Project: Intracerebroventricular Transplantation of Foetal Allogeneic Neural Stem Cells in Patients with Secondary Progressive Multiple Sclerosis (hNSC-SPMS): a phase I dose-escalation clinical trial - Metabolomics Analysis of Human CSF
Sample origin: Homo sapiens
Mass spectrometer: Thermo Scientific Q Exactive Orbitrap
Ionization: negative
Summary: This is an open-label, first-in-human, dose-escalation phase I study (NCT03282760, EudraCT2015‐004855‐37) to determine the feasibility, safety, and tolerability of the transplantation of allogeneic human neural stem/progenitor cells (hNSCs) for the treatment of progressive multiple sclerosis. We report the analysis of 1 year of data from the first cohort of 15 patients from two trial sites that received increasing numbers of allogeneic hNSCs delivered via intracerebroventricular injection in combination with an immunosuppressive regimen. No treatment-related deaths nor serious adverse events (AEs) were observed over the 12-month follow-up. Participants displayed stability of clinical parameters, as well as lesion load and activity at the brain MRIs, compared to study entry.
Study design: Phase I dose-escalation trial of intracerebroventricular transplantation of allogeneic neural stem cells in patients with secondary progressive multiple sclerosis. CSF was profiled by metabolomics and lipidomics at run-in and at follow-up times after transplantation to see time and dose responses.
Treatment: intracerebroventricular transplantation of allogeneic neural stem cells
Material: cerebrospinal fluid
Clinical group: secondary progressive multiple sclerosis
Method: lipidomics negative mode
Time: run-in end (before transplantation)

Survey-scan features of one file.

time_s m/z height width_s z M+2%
3 237.1438 8.7e3 2 - -
4 151.0615 7.5e3 2 - -
4 226.1086 9.4e3 2 - -
4 308.1984 9.2e3 2 - -
4 230.1302 8.5e3 6 - -
5 286.9345 9.1e3 5 - -
5 317.0373 8.9e3 4 - -
5 227.1035 8.0e3 2 - -
5 204.8787 1.0e4 5 - -
5 188.0100 1.0e4 5 - -
6 189.1240 1.1e4 4 - -
6 183.1021 9.5e3 5 - -
6 225.1858 9.5e3 4 - -
7 164.0458 7.8e3 3 - -
7 167.0898 1.0e4 3 - -
7 226.1561 9.7e3 5 - -
7 191.1013 9.3e3 7 - -
7 201.0615 8.9e3 4 - -
7 234.9759 8.6e3 6 - -
7 182.1010 7.8e3 5 - -
7 177.8883 7.4e3 4 - -
7 250.8672 9.1e3 6 - -
7 188.8841 7.8e3 4 - -
8 232.1554 9.1e3 4 - -
8 149.0599 8.5e3 3 - -
8 298.1775 8.2e3 4 - -
8 227.1034 1.0e4 2 - -
8 142.0401 8.2e3 2 - -
11 376.8969 9.8e4 5 - -
11 195.0506 9.8e4 5 - -
13 580.5604 1.1e5 4 - -
13 410.8571 9.6e4 5 - -
14 213.0015 1.1e5 7 - -
14 316.9871 1.1e5 11 - -
14 398.9900 1.0e5 10 - -
14 286.9454 1.0e5 6 - -
14 352.8985 8.3e4 4 - -
14 408.8600 8.0e4 4 - -
15 552.6361 1.1e5 5 - -
15 530.6729 1.1e5 5 - -
15 642.5952 1.1e5 5 - -
15 608.5983 1.1e5 5 - -
15 194.9851 1.1e5 5 - -
15 370.9453 9.9e4 5 - -
15 324.8536 9.3e4 7 - -
15 580.6424 8.7e4 5 - -
15 474.7972 8.6e4 6 - -
15 506.7145 8.1e4 5 - -
16 548.8844 1.2e5 6 - -
16 448.7561 1.2e5 6 - -
16 654.6905 1.1e5 5 - -
16 310.9900 1.1e5 8 - -
16 244.9158 1.1e5 10 - -
16 704.8600 1.1e5 8 - -
16 546.8876 1.1e5 9 - -
16 382.8805 1.1e5 6 - -
16 280.8273 1.0e5 7 - -
16 664.6432 1.0e5 6 - -
16 464.8839 1.0e5 6 - -
16 474.9962 1.0e5 8 - -
16 612.6758 1.0e5 6 - -
16 384.8779 9.9e4 5 - -
16 554.7182 9.8e4 6 - -
16 530.7590 9.6e4 5 - -
16 466.8808 9.3e4 6 - -
16 600.5849 9.2e4 5 3 -
16 630.6460 8.6e4 5 - -
16 308.7941 8.4e4 5 - -
16 818.7795 7.9e4 6 - -
18 490.9256 1.2e5 9 - -
18 678.7353 1.2e5 6 - -
18 268.9606 1.1e5 11 - -
18 408.9221 1.1e5 9 - -
18 636.7215 1.1e5 6 - -
18 536.7753 1.0e5 6 - -
18 572.9290 1.0e5 6 - -
18 506.9382 9.9e4 8 - -
18 628.8910 9.2e4 6 - -
18 514.7278 9.1e4 5 - -
18 184.9593 9.0e4 10 - -
18 432.9663 8.4e4 7 - -
18 842.8244 8.3e4 6 - -
18 243.0624 7.7e4 8 - -
18 460.8482 7.6e4 8 - -
18 449.0304 7.4e4 7 - -
19 253.0309 1.2e5 9 - -
19 542.8523 1.2e5 10 - -
19 256.8512 1.2e5 9 - -
19 808.9100 1.2e5 10 - -
19 646.8171 1.1e5 5 - -
19 478.8165 1.1e5 6 - -
19 258.8483 1.1e5 9 - -
19 391.0718 1.1e5 6 - -
19 422.8550 1.0e5 7 - -
19 564.8140 9.7e4 6 - -
19 161.0448 9.3e4 8 - -
19 652.9346 9.1e4 7 - -
19 682.8140 8.4e4 6 - -
19 588.9425 8.1e4 5 - -
19 544.8509 7.9e4 5 - -
19 354.9117 6.2e4 7 - -
20 282.8927 1.1e5 7 - -
20 650.8991 1.1e5 5 - -
20 830.8744 1.1e5 5 - -
20 378.9562 1.1e5 6 - -
20 306.9559 1.1e5 8 - -
20 568.9780 9.9e4 6 - -
20 413.0535 9.5e4 5 - -
20 568.8953 9.1e4 5 - -
20 486.8918 7.6e4 5 - -
20 385.0089 7.4e4 5 - -
20 198.8919 7.3e4 5 - -
20 163.0604 7.3e4 5 - -
21 594.8928 1.1e5 5 - -
21 484.8946 1.1e5 5 - -
21 566.9236 1.1e5 6 - -
21 454.9312 1.1e5 6 - -
21 731.0124 1.0e5 4 - -
21 730.9303 1.0e5 4 - -
21 730.9032 9.7e4 5 - -
21 673.0294 9.5e4 5 - -
21 676.8966 9.3e4 5 - -
21 524.9962 8.9e4 5 - -
21 783.0262 8.2e4 5 - -
21 820.9223 8.2e4 4 - -
21 577.0116 7.9e4 5 - -
21 674.9430 7.4e4 4 - -
21 523.0016 7.1e4 6 - -
21 864.9473 7.0e4 4 - -
21 596.8906 6.7e4 5 - -
21 470.9622 6.6e4 7 - -
21 500.9524 6.3e4 4 - -
21 348.8828 5.0e4 5 - -
23 782.9449 1.1e5 5 - -
23 680.9590 1.1e5 5 - -
23 508.9649 1.1e5 6 - -
23 806.9882 1.1e5 5 - -
23 164.0821 1.1e5 47 - -
23 738.9171 8.4e4 4 - -
23 442.9930 8.2e4 5 - -
23 598.9555 7.4e4 4 - -
23 592.9404 7.3e4 4 - -
23 762.9624 7.3e4 5 - -
23 222.1245 6.5e4 65 - -
23 844.9661 6.0e4 3 - -
23 276.9921 5.7e4 12 - -
23 764.9777 5.6e4 3 - -
23 836.9839 5.5e4 4 - -
23 606.9169 5.0e4 5 - -
23 202.0981 4.7e4 51 - -
24 600.9715 9.7e4 4 - -
24 426.9616 8.8e4 5 - -
24 518.9682 8.0e4 5 - -
24 682.9743 7.1e4 4 - -
24 436.9648 6.3e4 3 - -
24 290.9247 6.0e4 5 - -
24 204.9703 5.6e4 3 - -
24 628.9661 4.8e4 4 - -
24 552.9927 4.7e4 5 - -
24 344.9587 4.6e4 4 - -
24 576.9524 4.4e4 3 - -
24 546.9628 4.0e4 4 - -
24 301.0061 3.6e4 10 - -
24 227.0412 1.1e5 6 - -
24 232.9655 9.1e4 6 - -
24 248.9971 7.3e4 8 - -
24 516.9523 5.6e4 3 - -
24 188.0824 4.6e4 68 - -
24 161.0711 3.1e4 62 - -
24 262.9555 2.6e4 3 - -
25 192.1138 5.0e4 68 - -
25 282.9582 3.8e4 7 - -
25 255.1077 3.1e4 7 - -
25 235.1201 3.0e4 46 - -
25 151.0391 2.9e4 4 - -
25 166.9930 2.5e4 10 - -
25 189.0776 2.4e4 45 - -
25 365.0320 7.5e4 12 1 -
25 145.0973 4.2e4 14 - -
25 382.9565 3.9e4 4 - -
25 464.9596 3.3e4 3 - -
25 196.1087 3.0e4 36 - -
26 173.1037 4.1e4 11 - -
26 147.0554 3.1e4 42 - -
26 152.0819 2.8e4 55 - -
26 213.1242 2.7e4 42 - -
26 168.0770 2.6e4 35 - -
26 245.1057 2.1e4 8 - -
26 302.9170 1.6e4 5 - -
26 149.0711 7.8e4 47 - -
26 125.0709 2.5e4 52 - -
26 160.0508 1.5e4 40 - -
26 176.0822 6.3e4 63 - -
26 132.0556 2.9e4 58 - -
26 179.0931 2.3e4 46 - -
26 218.1296 1.8e4 39 - -
26 136.0505 1.8e4 52 - -
26 226.1196 1.6e4 43 - -
27 166.0978 3.8e4 46 - -
27 174.0665 3.2e4 55 - -
27 250.1198 2.4e4 45 - -
27 433.0195 2.1e4 11 - -
27 169.0610 1.5e4 59 - -
27 251.1514 1.4e4 41 - -
27 190.0979 7.3e4 65 - -
27 167.0818 6.4e4 45 - -
27 264.1355 2.2e4 61 - -
27 351.0165 2.1e4 14 - -
27 178.9721 1.4e4 17 - -
28 286.9343 1.7e4 25 - -
28 254.1512 1.5e4 39 - -
28 217.1092 4.1e4 50 - -
28 284.0305 2.0e4 16 - -
28 204.0775 1.5e4 36 - -
28 334.9510 1.6e4 4 - -
28 176.9801 1.5e4 5 - -
29 140.0819 1.5e4 43 - -
30 130.0399 3.2e4 67 - -
30 292.1672 1.2e4 41 - -
31 175.0618 1.9e4 50 - -
31 233.1405 1.0e4 2 - -
31 150.9879 5.1e4 7 - -
31 323.9267 2.5e4 6 - -
31 152.9672 1.9e4 6 - -
31 320.9275 1.7e4 6 - -
31 138.0662 1.4e4 44 - -
31 128.0342 1.2e4 3 - -
31 185.1289 1.0e4 6 - -
31 160.0971 1.0e4 36 - -
31 317.0373 1.0e4 4 - -
31 279.1466 9.6e3 37 - -
31 142.0401 8.3e3 2 - -
31 225.0618 6.4e4 10 - -
31 209.0668 4.2e4 9 - -
31 326.9265 3.1e4 8 - -
31 310.9315 2.0e4 7 - -
31 173.0821 1.6e4 60 - -
31 325.9268 1.4e4 6 - -
31 258.1360 1.3e4 36 - -
31 160.0872 1.2e4 41 - -
31 168.0365 1.2e4 4 - -
31 249.1247 1.1e4 36 - -
31 294.1464 1.1e4 33 - -
32 137.0710 9.8e4 47 - -
32 183.1132 8.2e4 119 - -
32 224.0321 6.4e4 7 - -
32 206.0930 3.7e4 68 - -
32 224.1404 3.6e4 62 - -
32 191.0933 3.1e4 44 - -
32 242.0379 2.5e4 9 - -
32 225.1606 1.6e4 39 - -
32 328.9289 1.4e4 5 - -
32 245.1508 1.2e4 5 - -
32 134.0713 1.1e4 2 - -
32 256.1305 1.0e4 14 - -
32 144.1020 1.0e4 16 - -
32 210.1244 3.3e4 75 - -
32 509.1189 1.4e4 40 - -
32 308.9306 1.2e4 5 - -
32 212.1402 1.1e4 6 - -
32 219.0885 1.0e4 32 - -
32 200.0929 8.4e3 2 - -
32 322.9257 1.3e4 5 - -
33 243.0359 2.0e4 8 - -
33 226.0291 1.2e4 5 - -
33 307.9318 1.1e4 4 - -
33 217.0981 1.1e4 6 - -
33 258.1250 8.1e3 3 - -
33 200.9397 1.1e4 37 - -
33 157.0110 8.8e3 4 - -
34 221.0930 1.2e4 5 - -
34 168.1135 1.8e4 60 - -
34 301.0234 1.5e4 25 - -
34 189.0664 9.8e3 9 - -
34 228.1141 8.2e3 4 - -
35 447.0827 1.4e4 41 - -
35 243.1351 1.0e4 4 - -
35 302.1625 8.9e3 2 - -
35 182.1181 8.6e3 4 - -
35 202.0290 1.8e4 5 - -
35 232.1200 9.3e3 4 - -
35 162.0188 8.5e3 10 - -
35 296.1619 1.2e4 37 - -
35 265.1673 9.6e3 8 - -
35 230.0935 7.9e3 4 - -
35 163.0505 7.9e3 3 - -
35 244.1092 7.8e3 7 - -
36 204.1139 5.1e4 64 - -
36 290.1516 1.2e4 31 - -
36 165.0773 1.1e4 9 - -
36 229.1191 1.0e4 24 - -
37 288.1468 8.0e3 3 - -
37 166.9743 1.1e4 34 - -
37 134.0713 1.1e4 26 - -
37 272.1409 9.0e3 3 - -
37 167.1182 8.9e3 3 - -
38 191.1014 7.9e3 4 - -
38 191.1185 1.0e4 5 - -
38 291.1469 1.0e4 10 - -
38 302.1625 9.5e3 4 - -
38 187.1083 9.4e3 6 - -
38 186.0775 8.9e3 21 - -
39 320.1983 9.1e3 11 - -
39 146.0237 9.0e3 4 - -
39 346.0563 8.8e3 5 - -
39 213.1132 8.5e3 4 - -
39 271.1668 7.6e3 3 - -
40 204.9400 2.9e4 52 - -
40 171.0768 1.5e4 43 - -
40 265.1673 1.0e4 25 - -
40 151.0604 7.6e3 4 - -
40 179.1183 1.1e4 17 - -
40 156.0770 9.9e3 4 - -
40 146.0350 9.3e3 3 - -
40 255.1251 8.8e3 4 - -
40 214.1891 8.5e3 6 - -
40 155.0705 7.5e3 6 - -
41 227.0936 1.0e4 32 - -
41 194.1181 9.7e3 8 - -
41 163.0505 9.2e3 4 - -
41 197.1179 9.2e3 14 - -
41 389.2912 8.9e3 5 - -
41 226.1085 8.8e3 5 - -
41 174.9917 7.4e3 2 - -
41 276.1719 9.1e3 7 - -
41 134.0600 8.8e3 17 - -
42 234.9758 1.1e4 7 - -
42 671.0995 9.6e3 10 - -
42 288.1821 9.4e3 4 - -
42 319.1779 9.2e3 8 - -
42 186.0667 8.5e3 12 - -
42 138.0743 8.3e3 7 - -
42 270.2523 7.8e3 4 - -
42 229.1444 9.9e3 10 - -
42 200.0929 9.4e3 11 - -
43 178.0615 1.6e4 52 - -
43 151.0697 1.0e4 28 - -
43 238.8918 9.8e3 5 - -
43 478.9750 8.3e3 2 - -
43 252.1720 7.0e3 3 - -
43 146.0813 1.0e4 38 - -
43 288.1469 1.0e4 17 - -
43 272.1409 9.8e3 5 - -
43 172.9935 9.3e3 4 - -
44 264.9522 3.5e4 42 - -
44 256.1204 1.3e4 35 - -
44 270.1361 1.0e4 22 - -
44 198.0773 1.1e4 17 - -
44 210.0881 9.7e3 17 - -
44 149.0598 9.1e3 15 - -
44 272.1513 8.4e3 10 - -
44 226.1560 7.9e3 10 - -
44 274.1314 6.7e3 3 - -
45 153.1024 8.1e4 59 - -
45 232.1554 8.6e3 12 - -
45 372.0662 8.3e3 5 - -
45 523.0808 8.1e3 3 - -
45 291.1829 7.1e3 5 - -
45 164.8947 9.1e4 52 - -
45 234.1248 4.1e4 49 - -
45 201.9404 1.8e4 52 - -
45 228.1142 9.9e3 25 - -
45 244.1094 9.2e3 5 - -
45 257.1761 8.4e3 8 - -
45 201.1130 8.1e3 8 - -
45 251.1152 8.0e3 3 - -
45 210.1326 7.7e3 5 - -
45 198.0880 7.3e3 3 - -
45 217.0981 9.9e3 22 - -
45 288.1821 8.8e3 5 - -
45 302.1624 8.8e3 10 - -
45 293.1624 8.7e3 16 - -
45 233.1759 7.2e3 3 - -
46 137.0346 9.8e3 33 - -
46 161.8932 8.8e4 44 - -
46 231.0898 9.6e3 12 - -
46 191.1015 8.8e3 4 - -
47 201.9039 3.0e4 56 - -
47 146.0714 2.6e4 59 - -
47 198.0590 1.6e4 24 - -
47 314.1626 7.7e3 4 - -
47 304.1672 9.3e3 5 - -
47 262.1201 8.9e3 18 - -
47 130.0862 6.4e3 4 - -
48 206.9057 2.3e4 56 - -
48 426.0226 2.0e4 45 - -
48 207.0772 9.4e3 7 - -
48 265.1310 8.6e3 17 - -
48 524.1353 8.5e3 2 - -
48 155.0704 7.8e3 5 - -
48 181.0612 7.5e3 7 - -
48 209.1041 7.4e3 2 - -
48 238.1561 1.7e4 41 - -
48 746.1389 1.1e4 31 - -
48 243.1350 1.0e4 26 - -
48 285.1359 7.7e3 5 - -
48 239.2016 1.1e4 3 - -
48 188.0925 9.1e3 5 - -
48 227.0220 8.4e3 9 - -
48 303.1830 7.7e3 2 - -
